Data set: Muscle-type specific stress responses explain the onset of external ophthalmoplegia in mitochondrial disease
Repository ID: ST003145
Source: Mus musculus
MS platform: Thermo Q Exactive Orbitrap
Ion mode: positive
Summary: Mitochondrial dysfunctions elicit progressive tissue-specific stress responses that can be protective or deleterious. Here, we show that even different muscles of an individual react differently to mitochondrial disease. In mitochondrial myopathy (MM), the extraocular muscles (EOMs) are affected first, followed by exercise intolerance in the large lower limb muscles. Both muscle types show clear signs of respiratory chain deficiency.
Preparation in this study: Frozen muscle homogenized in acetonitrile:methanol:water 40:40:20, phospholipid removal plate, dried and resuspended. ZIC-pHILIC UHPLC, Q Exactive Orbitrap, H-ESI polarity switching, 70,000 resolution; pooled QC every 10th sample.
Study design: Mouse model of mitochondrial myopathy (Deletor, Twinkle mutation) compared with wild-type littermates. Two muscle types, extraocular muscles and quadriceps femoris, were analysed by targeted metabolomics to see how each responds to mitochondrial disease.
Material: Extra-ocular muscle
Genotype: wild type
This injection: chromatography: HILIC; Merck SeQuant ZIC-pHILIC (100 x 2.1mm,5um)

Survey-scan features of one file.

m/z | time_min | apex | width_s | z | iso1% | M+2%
217.107 | 9.73 | 3.0e5 | 42 | - | - | -
76.039 | 9.73 | 1.9e5 | 7 | - | - | -
201.016 | 9.75 | 1.4e6 | 10 | - | - | -
291.191 | 9.75 | 8.8e5 | 7 | - | - | -
133.061 | 9.75 | 5.3e5 | 10 | - | - | -
186.185 | 9.75 | 4.4e5 | 3 | - | - | -
164.092 | 9.75 | 3.0e5 | 21 | - | - | -
143.995 | 9.75 | 2.5e5 | 8 | - | - | -
130.050 | 9.75 | 2.1e5 | 17 | - | - | -
141.999 | 9.77 | 1.8e6 | 13 | - | - | -
122.081 | 9.77 | 9.7e5 | 10 | - | - | -
136.062 | 9.77 | 6.6e5 | 7 | - | - | -
332.075 | 9.77 | 4.5e5 | 7 | - | - | -
221.194 | 9.77 | 3.9e5 | 14 | - | - | -
205.143 | 9.77 | 2.2e5 | 29 | - | - | -
284.197 | 9.77 | 2.2e5 | 16 | - | - | -
192.138 | 9.77 | 2.0e5 | 8 | - | - | -
286.140 | 9.77 | 1.6e5 | 9 | - | - | -
98.984 | 9.77 | 1.2e5 | 8 | - | - | -
596.216 | 9.79 | 9.4e5 | 10 | 1 | 25 | -
315.158 | 9.79 | 3.9e5 | 22 | - | - | -
222.112 | 9.79 | 3.2e5 | 37 | - | - | -
666.131 | 9.79 | 2.4e5 | 9 | - | - | -
160.154 | 9.79 | 1.9e5 | 10 | - | - | -
145.097 | 9.79 | 1.7e5 | 5 | - | - | -
212.091 | 9.81 | 6.4e5 | 8 | - | - | -
194.118 | 9.81 | 6.4e5 | 58 | - | - | -
256.202 | 9.81 | 2.2e5 | 17 | - | - | -
274.187 | 9.83 | 3.1e5 | 15 | - | - | -
469.097 | 9.83 | 2.9e5 | 14 | - | - | -
453.123 | 9.83 | 1.6e5 | 7 | - | - | -
228.232 | 9.83 | 1.4e5 | 7 | - | - | -
180.044 | 9.83 | 9.4e4 | 9 | - | - | -
229.118 | 9.85 | 7.1e5 | 33 | - | - | -
156.102 | 9.85 | 2.3e5 | 12 | - | - | -
359.088 | 9.85 | 2.2e5 | 8 | - | - | -
534.204 | 9.85 | 2.2e5 | 10 | - | - | -
476.198 | 9.85 | 2.0e5 | 9 | - | - | -
382.106 | 9.85 | 1.8e5 | 9 | - | - | -
330.058 | 9.85 | 1.6e5 | 6 | - | - | -
371.315 | 9.85 | 1.5e5 | 26 | - | - | -
276.155 | 9.85 | 1.1e5 | 8 | - | - | -
413.176 | 9.85 | 1.1e5 | 7 | - | - | -
158.118 | 9.85 | 8.9e4 | 26 | - | - | -
190.107 | 9.87 | 1.2e6 | 41 | - | - | -
113.107 | 9.87 | 7.4e5 | 23 | - | - | -
86.060 | 9.87 | 6.2e5 | 57 | - | - | -
348.070 | 9.87 | 5.9e5 | 16 | - | - | -
75.100 | 9.87 | 3.4e5 | 28 | - | - | -
60.081 | 9.87 | 2.8e5 | 6 | - | - | -
147.076 | 9.87 | 2.4e5 | 14 | - | - | -
183.102 | 9.87 | 2.3e5 | 12 | - | - | -
257.153 | 9.87 | 2.0e5 | 22 | - | - | -
261.119 | 9.87 | 2.0e5 | 13 | - | - | -
195.088 | 9.87 | 1.9e5 | 23 | - | - | -
137.081 | 9.87 | 1.8e5 | 37 | - | - | -
270.112 | 9.87 | 1.7e5 | 7 | - | - | -
172.097 | 9.87 | 1.7e5 | 15 | - | - | -
231.097 | 9.87 | 1.6e5 | 28 | - | - | -
170.117 | 9.87 | 1.5e5 | 8 | - | - | -
349.117 | 9.89 | 1.8e6 | 19 | 1 | 17 | -
544.084 | 9.89 | 4.7e5 | 11 | - | - | -
314.084 | 9.89 | 1.3e5 | 6 | - | - | -
358.170 | 9.89 | 1.1e5 | 5 | - | - | -
178.159 | 9.89 | 9.0e4 | 6 | - | - | -
274.092 | 9.91 | 1.1e6 | 12 | 1 | 15 | -
332.095 | 9.91 | 1.9e5 | 8 | - | - | -
378.134 | 9.91 | 1.3e5 | 14 | - | - | -
89.035 | 9.91 | 1.1e5 | 12 | - | - | -
205.004 | 9.91 | 1.0e5 | 6 | - | - | -
141.091 | 9.91 | 9.0e4 | 13 | - | - | -
310.113 | 9.93 | 1.4e6 | 12 | 1 | 12 | -
239.139 | 9.93 | 1.3e6 | 41 | - | - | -
292.103 | 9.93 | 5.9e5 | 12 | 1 | 17 | -
203.139 | 9.93 | 5.1e5 | 13 | - | - | -
168.077 | 9.93 | 4.3e5 | 12 | - | - | -
178.107 | 9.93 | 3.3e5 | 20 | - | - | -
118.082 | 9.93 | 2.5e5 | 20 | - | - | -
293.063 | 9.93 | 2.0e5 | 8 | - | - | -
272.134 | 9.93 | 1.9e5 | 9 | - | - | -
246.108 | 9.93 | 1.4e5 | 12 | - | - | -
277.089 | 9.93 | 1.2e5 | 6 | - | - | -
218.138 | 9.93 | 1.2e5 | 14 | - | - | -
255.107 | 9.93 | 1.1e5 | 9 | - | - | -
60.058 | 9.93 | 1.1e5 | 15 | - | - | -
95.024 | 9.93 | 9.5e4 | 22 | - | - | -
201.112 | 9.93 | 9.2e4 | 17 | - | - | -
180.159 | 9.93 | 9.0e4 | 12 | - | - | -
250.051 | 9.95 | 4.5e5 | 23 | - | - | -
123.040 | 9.95 | 4.5e5 | 43 | - | - | -
351.158 | 9.95 | 4.4e5 | 12 | - | - | -
176.092 | 9.95 | 3.6e5 | 13 | - | - | -
290.134 | 9.95 | 3.5e5 | 11 | - | - | -
407.170 | 9.95 | 3.2e5 | 9 | - | - | -
550.235 | 9.95 | 2.9e5 | 8 | - | - | -
234.077 | 9.95 | 2.8e5 | 12 | - | - | -
131.081 | 9.95 | 2.7e5 | 11 | - | - | -
87.044 | 9.95 | 2.3e5 | 14 | - | - | -
320.091 | 9.95 | 1.8e5 | 13 | - | - | -
214.180 | 9.95 | 1.2e5 | 29 | - | - | -
